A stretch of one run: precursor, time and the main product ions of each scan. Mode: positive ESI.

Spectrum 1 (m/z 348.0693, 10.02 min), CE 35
119.0724:5 136.0886:100 201.0587:1 330.1817:1

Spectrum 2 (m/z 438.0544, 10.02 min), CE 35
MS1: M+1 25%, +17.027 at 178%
150.0733:5 152.0843:4 196.2331:22 259.8626:4 268.1037:6 273.1169:6 275.8497:25 290.0106:4 304.2664:6 309.0629:11 312.1702:9 357.8276:100 364.8119:4 374.1255:10 377.9750:8 393.9744:63 420.0650:15 421.4628:6

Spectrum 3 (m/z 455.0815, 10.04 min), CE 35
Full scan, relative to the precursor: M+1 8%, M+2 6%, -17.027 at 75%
211.0297:15 230.9214:7 245.2220:97 263.2389:3 275.9107:25 283.9417:17 292.8425:17 305.1489:6 314.9330:11 324.1142:10 326.1497:24 340.2724:19 357.3758:65 358.0576:100 380.4653:13 393.1807:17 424.3171:8

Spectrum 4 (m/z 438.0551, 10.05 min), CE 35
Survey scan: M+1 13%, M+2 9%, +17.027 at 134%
132.1258:4 196.1554:22 209.2287:7 226.1672:4 275.9365:8 299.8871:8 309.1294:8 345.3839:6 357.9280:58 363.0472:4 377.8622:8 392.1495:3 394.0410:100 401.2930:3 402.1947:5 409.3848:4 419.9801:48 421.0876:5

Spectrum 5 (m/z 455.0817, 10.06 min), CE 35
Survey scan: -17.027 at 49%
220.2741:4 275.9101:1 276.8635:3 318.1486:1 320.2641:2 321.0773:2 325.0308:3 325.9980:2 333.8843:7 347.9820:1 357.9956:16 390.2767:2 402.7882:4 408.8868:1 409.9887:4 413.8543:10 436.8315:5 437.7672:100

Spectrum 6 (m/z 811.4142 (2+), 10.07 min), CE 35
665.8451:6 666.5836:6 680.1358:48 680.9766:9 722.3299:6 723.0060:10 736.5941:100 737.4786:22 788.1568:17 789.0629:5 793.5888:8 801.9565:5 1065.4734:6 1066.4478:5 1164.4888:13 1165.5259:12 1221.5862:7 1222.5518:5

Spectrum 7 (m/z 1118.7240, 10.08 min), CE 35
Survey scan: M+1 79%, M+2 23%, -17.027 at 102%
667.4302:100

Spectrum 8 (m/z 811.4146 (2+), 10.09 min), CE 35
666.0970:13 680.1119:46 681.0759:11 722.6982:13 723.5944:4 728.5064:5 736.6480:100 737.4507:23 788.1669:18 789.0462:5 793.2350:6 793.9077:4 1065.4462:8 1066.4194:5 1164.4319:14 1165.5599:13 1221.6638:6 1222.6924:5

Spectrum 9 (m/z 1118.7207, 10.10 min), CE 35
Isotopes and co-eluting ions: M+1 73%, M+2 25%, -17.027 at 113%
662.7382:100

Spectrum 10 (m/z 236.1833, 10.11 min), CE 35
150.9070:6 159.0611:22 166.1186:100 172.0168:7 176.2185:14 181.2066:2 190.0730:21 194.9290:1 203.9459:2 218.1394:25

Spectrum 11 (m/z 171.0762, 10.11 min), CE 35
89.1226:100 97.1188:3 107.0629:1 111.1436:3 113.0337:2 114.9416:2 125.0346:3 127.0966:1 130.0592:6 136.1036:1 139.1584:9 143.1555:5 153.0784:34 154.1520:5 159.2075:1

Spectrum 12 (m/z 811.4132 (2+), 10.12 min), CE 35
665.8196:5 666.5566:9 680.1000:46 680.9223:8 722.3508:7 722.9942:8 736.6162:100 737.5310:15 787.9202:9 788.5582:13 793.2012:6 794.0792:6 1065.5100:6 1066.4955:5 1164.5366:15 1165.5732:11 1221.5616:7 1222.5702:5

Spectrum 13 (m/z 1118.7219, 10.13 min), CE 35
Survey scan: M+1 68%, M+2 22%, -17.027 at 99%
1091.6277:100

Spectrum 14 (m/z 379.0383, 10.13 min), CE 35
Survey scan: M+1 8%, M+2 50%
309.9719:31 310.9694:100

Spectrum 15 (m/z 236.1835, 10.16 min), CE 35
86.1186:100 87.1525:59 166.1940:4 218.1010:2

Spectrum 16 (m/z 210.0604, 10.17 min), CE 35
175.0732:6 192.9809:100

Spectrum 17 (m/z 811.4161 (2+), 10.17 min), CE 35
666.1651:14 679.8337:22 680.5046:35 722.6970:12 727.7537:6 736.6179:100 737.4289:22 787.8555:5 788.5685:14 793.8246:6 801.7120:5 1065.4756:5 1066.5447:5 1164.5369:14 1165.5073:11 1166.5708:5 1221.6658:6 1222.6443:5

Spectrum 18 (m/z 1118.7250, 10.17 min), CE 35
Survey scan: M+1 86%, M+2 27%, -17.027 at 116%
971.2635:100

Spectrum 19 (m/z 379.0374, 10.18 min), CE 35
310.0070:30 311.0127:100

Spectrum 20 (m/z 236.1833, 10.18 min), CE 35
70.0001:2 123.9731:1 138.8728:2 151.0407:12 152.2000:5 159.0708:15 166.2003:100 171.8937:2 177.9552:2 179.1904:9 190.0657:15 191.9700:1 200.1454:3 201.0972:2 203.9712:3 218.1462:33 219.0494:9 221.1036:7

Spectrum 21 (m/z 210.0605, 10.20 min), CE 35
175.0599:6 192.9426:100

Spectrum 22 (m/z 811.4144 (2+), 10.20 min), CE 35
666.0826:12 679.8046:27 680.4854:29 722.6432:11 727.6710:5 736.6050:100 737.4529:22 788.1701:17 789.0922:6 793.1901:7 793.9887:6 801.6439:6 1065.3843:8 1066.5510:5 1164.5510:17 1165.6105:10 1221.5286:6 1222.5919:5

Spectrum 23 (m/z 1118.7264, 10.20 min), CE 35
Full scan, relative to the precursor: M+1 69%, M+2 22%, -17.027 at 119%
908.4404:16 1068.7125:100

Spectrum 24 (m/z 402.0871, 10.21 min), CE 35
181.1458:18 221.9570:39 230.0862:35 287.9327:91 296.0247:24 313.2742:35 358.4235:100 359.3448:61 366.0873:65 383.9547:27 387.1490:62

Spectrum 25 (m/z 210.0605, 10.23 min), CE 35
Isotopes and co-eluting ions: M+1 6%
175.0599:6 192.9400:100

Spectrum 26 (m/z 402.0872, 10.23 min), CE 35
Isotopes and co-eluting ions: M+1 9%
209.8925:78 240.2540:58 244.8882:68 251.8604:33 286.0418:38 288.2665:36 327.1677:74 341.8138:62 358.1045:16 366.4095:57 383.2879:19 384.1283:61 386.9327:100

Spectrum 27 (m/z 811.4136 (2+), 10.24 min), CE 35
666.1551:20 680.0701:76 681.0053:15 722.7305:19 723.6098:6 727.8631:6 736.3094:73 737.0270:100 788.1383:28 788.9067:7 793.6508:9 801.8178:12 1065.5592:10 1066.5200:7 1164.5452:20 1165.5920:15 1221.5691:9 1222.5759:6

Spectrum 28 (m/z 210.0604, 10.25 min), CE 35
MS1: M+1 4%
175.0823:6 192.9303:100

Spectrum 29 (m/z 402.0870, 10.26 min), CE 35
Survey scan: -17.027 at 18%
193.1064:31 296.2457:38 303.9280:62 342.3276:28 384.1745:100 387.0184:76

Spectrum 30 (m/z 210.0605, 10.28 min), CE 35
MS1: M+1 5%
174.9482:6 192.9112:100

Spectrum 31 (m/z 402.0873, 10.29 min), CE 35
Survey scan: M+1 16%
190.1599:54 248.7873:71 313.8076:62 329.8781:23 356.1848:28 383.2762:40 384.0016:100 386.1155:58

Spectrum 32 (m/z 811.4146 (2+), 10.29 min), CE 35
666.0609:14 679.7967:22 680.6293:30 722.7090:11 727.6461:4 736.5978:100 737.4918:19 788.1422:17 788.9776:7 793.1401:6 794.0106:4 802.0062:6 1065.5002:8 1066.5303:4 1164.6010:15 1165.5958:13 1221.5813:5 1222.6477:6

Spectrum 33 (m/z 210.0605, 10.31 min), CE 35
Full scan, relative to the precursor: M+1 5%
175.0515:7 192.9047:100

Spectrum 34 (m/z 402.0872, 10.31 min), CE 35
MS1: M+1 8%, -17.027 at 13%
193.1516:48 228.1811:73 246.2555:43 249.2803:36 273.2187:69 297.0833:25 311.1401:83 329.6942:29 345.2868:17 358.1607:20 383.1415:53 383.9923:100

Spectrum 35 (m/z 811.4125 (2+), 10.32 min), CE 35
666.0888:14 679.8129:28 680.4997:39 722.6649:16 727.7006:6 736.6232:100 737.4290:19 788.2007:19 789.0508:5 793.2051:9 794.0482:5 801.7775:9 1065.4789:7 1066.5265:6 1164.5575:14 1165.5754:12 1221.5776:6 1222.5945:4

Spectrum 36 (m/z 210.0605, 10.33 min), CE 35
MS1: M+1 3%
175.0779:6 192.9101:100

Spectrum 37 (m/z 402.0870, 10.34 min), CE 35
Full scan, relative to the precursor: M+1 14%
170.1112:19 171.0538:29 270.2128:60 272.8404:14 291.3009:55 342.4199:25 357.0550:68 384.1419:100 387.9648:87

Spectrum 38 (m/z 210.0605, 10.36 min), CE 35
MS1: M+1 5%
175.1046:6 192.9263:100

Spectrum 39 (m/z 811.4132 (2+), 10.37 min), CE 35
308.2892:3 666.0956:14 680.0933:47 681.0615:5 722.6451:13 728.0510:6 736.5834:100 737.4440:18 788.1392:17 793.5119:8 801.7750:5 994.4633:4 1065.5330:7 1066.5817:4 1164.4961:16 1165.5681:12 1221.7299:6 1222.5455:3

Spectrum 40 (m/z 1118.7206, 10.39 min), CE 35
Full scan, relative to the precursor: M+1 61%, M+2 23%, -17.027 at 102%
1060.4761:100 1082.3757:93

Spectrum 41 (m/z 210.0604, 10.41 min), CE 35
174.9805:5 192.9248:100

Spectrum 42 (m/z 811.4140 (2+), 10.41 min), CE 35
665.8096:5 666.4533:11 680.2212:52 681.0740:9 722.8132:13 736.2977:25 736.9891:100 737.9095:6 788.2999:18 789.0677:11 793.4875:8 994.4516:4 1065.5983:5 1066.5287:7 1164.5675:9 1165.5201:15 1166.6112:5 1222.6105:6

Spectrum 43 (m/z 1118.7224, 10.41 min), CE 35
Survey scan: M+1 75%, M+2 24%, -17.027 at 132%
486.2086:100

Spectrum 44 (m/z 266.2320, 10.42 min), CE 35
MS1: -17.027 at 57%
149.9963:3 166.1477:16 167.0686:4 174.1836:6 195.2226:6 202.0247:52 203.1700:3 219.8799:4 221.0685:5 223.1922:5 224.2545:7 225.1483:5 230.2435:4 238.0372:100 239.0032:7 249.1966:54 250.9735:34 251.9736:2

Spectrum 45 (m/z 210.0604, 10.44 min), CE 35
175.0955:6 192.9492:100

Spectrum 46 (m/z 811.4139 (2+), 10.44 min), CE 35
665.8118:5 666.5245:8 680.0797:47 680.9745:10 722.3853:7 723.1440:10 736.6381:100 737.4850:25 787.8709:10 788.5860:15 793.1675:6 794.0437:5 1065.4918:7 1066.4550:5 1164.5609:17 1165.5048:10 1221.5510:6 1222.6348:5

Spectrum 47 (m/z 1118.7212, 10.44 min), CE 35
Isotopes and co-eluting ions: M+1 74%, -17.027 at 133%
614.6577:55 680.2205:32 682.3105:100 782.4523:67 971.7567:34

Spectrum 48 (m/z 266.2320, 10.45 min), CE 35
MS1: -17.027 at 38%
152.1890:4 166.0934:6 167.0008:10 174.2074:8 191.9603:5 193.0700:3 195.1566:7 202.0529:50 209.2456:6 223.1213:4 224.8904:12 229.9995:7 238.0933:100 238.9659:5 248.1951:27 249.1743:18 251.0992:29 251.9579:4

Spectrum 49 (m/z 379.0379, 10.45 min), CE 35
310.0051:31 310.9749:100

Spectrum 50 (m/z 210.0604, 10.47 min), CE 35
174.9339:6 192.8841:100

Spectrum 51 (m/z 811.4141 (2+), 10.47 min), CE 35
665.7677:4 666.4883:8 680.1283:46 681.0400:10 722.6753:10 736.6244:100 737.5052:19 788.2094:17 788.9501:4 794.0051:5 801.7183:5 1065.4490:6 1066.5358:4 1164.5479:11 1165.5386:10 1166.5603:4 1221.6278:5 1222.6572:5

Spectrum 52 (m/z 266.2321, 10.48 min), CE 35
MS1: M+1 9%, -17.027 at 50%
154.1338:3 165.9883:7 167.1657:7 174.0220:12 175.0786:4 192.2259:3 202.0379:60 213.0351:6 220.0703:9 225.0164:8 230.0622:7 237.8837:100 238.8878:5 247.1580:3 248.0768:14 249.1196:31 250.0949:7 251.0696:28

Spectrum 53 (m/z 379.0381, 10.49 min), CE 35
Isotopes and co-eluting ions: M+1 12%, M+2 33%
310.0331:46 311.0363:100

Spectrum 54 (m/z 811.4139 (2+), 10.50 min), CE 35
665.9288:6 666.6042:6 680.1159:41 681.0868:8 722.6722:10 727.7925:5 736.7014:100 737.9892:3 788.1723:15 788.9908:4 793.2122:6 793.9916:5 1065.5005:6 1066.5048:3 1164.5032:13 1165.5632:9 1221.5618:6 1222.5665:4

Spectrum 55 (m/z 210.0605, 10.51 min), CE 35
175.0219:6 192.9270:100

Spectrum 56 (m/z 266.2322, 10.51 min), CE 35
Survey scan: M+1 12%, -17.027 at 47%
138.0537:5 166.1334:9 167.0702:7 175.0133:5 202.1052:79 203.1328:11 207.9765:4 221.2037:5 222.1550:5 223.1160:5 225.1970:8 230.1291:11 238.0431:100 239.2545:10 248.0037:30 249.1925:72 250.2256:11 251.1146:22

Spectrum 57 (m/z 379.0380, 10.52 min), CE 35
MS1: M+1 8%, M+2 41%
310.0002:29 310.9869:100

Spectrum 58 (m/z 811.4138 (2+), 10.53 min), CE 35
665.8021:6 666.4830:10 680.1426:49 680.9749:6 722.8309:13 736.6534:100 737.4478:26 787.8296:7 788.5401:13 793.4300:5 794.0558:6 1065.5112:6 1066.5479:6 1164.5325:13 1165.5957:13 1166.5681:4 1221.5586:4 1222.6053:7

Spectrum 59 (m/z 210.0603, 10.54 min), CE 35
174.9864:6 192.9369:100

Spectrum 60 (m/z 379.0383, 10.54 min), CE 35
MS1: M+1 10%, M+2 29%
309.9710:34 310.9623:100

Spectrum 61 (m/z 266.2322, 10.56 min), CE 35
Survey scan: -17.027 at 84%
166.0902:9 175.1421:5 195.0058:4 202.0783:77 203.2197:7 220.1482:5 221.8888:3 223.0631:4 224.8149:12 233.8868:4 237.9580:100 238.9875:9 241.7880:6 248.0911:29 249.1678:38 250.2598:12 251.0884:24 257.9844:3

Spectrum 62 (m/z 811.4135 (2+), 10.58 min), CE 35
665.8052:5 666.4643:7 680.0796:46 681.0414:9 722.6218:13 736.6268:100 737.4856:19 787.9376:7 788.6039:14 793.1492:8 794.0780:5 801.7501:6 1065.4689:6 1164.5245:13 1165.5452:10 1166.5101:4 1221.5938:6 1222.6039:5

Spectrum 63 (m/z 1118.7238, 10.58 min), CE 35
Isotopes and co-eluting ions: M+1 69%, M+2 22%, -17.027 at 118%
857.3582:100 1003.8669:61

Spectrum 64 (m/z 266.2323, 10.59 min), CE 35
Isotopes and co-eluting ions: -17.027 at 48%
147.1316:3 154.9183:3 166.0026:18 167.0485:5 174.0613:12 193.0762:6 195.0791:10 202.0251:65 220.1739:5 222.1238:6 223.0370:6 225.1761:17 236.1557:3 237.9967:100 239.0673:7 243.2034:6 249.2746:26 251.0819:18

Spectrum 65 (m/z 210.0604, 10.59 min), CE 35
174.9728:6 192.9029:100

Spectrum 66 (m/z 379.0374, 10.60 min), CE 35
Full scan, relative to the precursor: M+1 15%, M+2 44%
310.1443:49 311.0115:100

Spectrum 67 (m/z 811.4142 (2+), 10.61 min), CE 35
666.1436:22 679.8231:34 680.4597:50 722.7020:25 727.8644:8 736.3525:74 737.0148:100 737.9852:6 788.1237:28 788.9182:10 793.2958:7 793.9333:9 1065.5201:9 1066.4805:9 1164.5117:24 1165.5597:20 1221.6780:9 1222.5303:11

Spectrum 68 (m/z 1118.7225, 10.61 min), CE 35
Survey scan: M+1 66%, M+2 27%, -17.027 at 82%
650.1412:29 844.0267:100

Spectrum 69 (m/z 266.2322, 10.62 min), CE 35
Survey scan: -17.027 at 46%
152.1944:5 166.9848:9 173.9868:10 174.9074:5 192.0666:4 193.1110:3 202.0416:40 212.1496:3 220.1440:3 221.0974:7 224.8544:7 229.9411:4 235.2821:4 237.9870:100 239.1116:5 248.1642:10 249.0766:36 251.2078:22

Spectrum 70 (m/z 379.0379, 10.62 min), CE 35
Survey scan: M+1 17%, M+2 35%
309.9905:29 311.0354:100

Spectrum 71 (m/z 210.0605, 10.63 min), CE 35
175.0048:7 192.8785:100

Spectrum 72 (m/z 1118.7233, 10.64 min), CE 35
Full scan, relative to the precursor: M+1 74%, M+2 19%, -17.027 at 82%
501.3278:31 957.4824:52 1091.3762:100

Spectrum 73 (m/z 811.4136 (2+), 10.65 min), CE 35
666.0883:13 679.8159:29 680.4880:46 722.4011:5 723.0286:11 727.9573:5 736.2972:43 737.0872:100 788.1993:19 788.9252:6 793.2467:7 794.0880:9 1065.4800:8 1066.4785:7 1164.5747:14 1165.5750:15 1221.5913:6 1222.5504:6

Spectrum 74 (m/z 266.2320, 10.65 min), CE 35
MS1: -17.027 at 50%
165.9961:8 167.0055:4 174.1562:6 193.9415:3 195.1268:3 202.1134:53 222.0344:5 223.0273:5 225.0886:7 230.0298:3 238.0212:100 239.1235:7 240.9564:5 248.1786:27 249.1384:39 250.0323:9 251.0466:20 262.0569:3

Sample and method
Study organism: Brassica oleracea var. capitata
MS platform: LTQ-FT (Thermo Fisher Scientific)
Sample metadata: cultivar: Teruyoshi; tissue: leaf; organism: Brassica oleracea var. capitata
Study: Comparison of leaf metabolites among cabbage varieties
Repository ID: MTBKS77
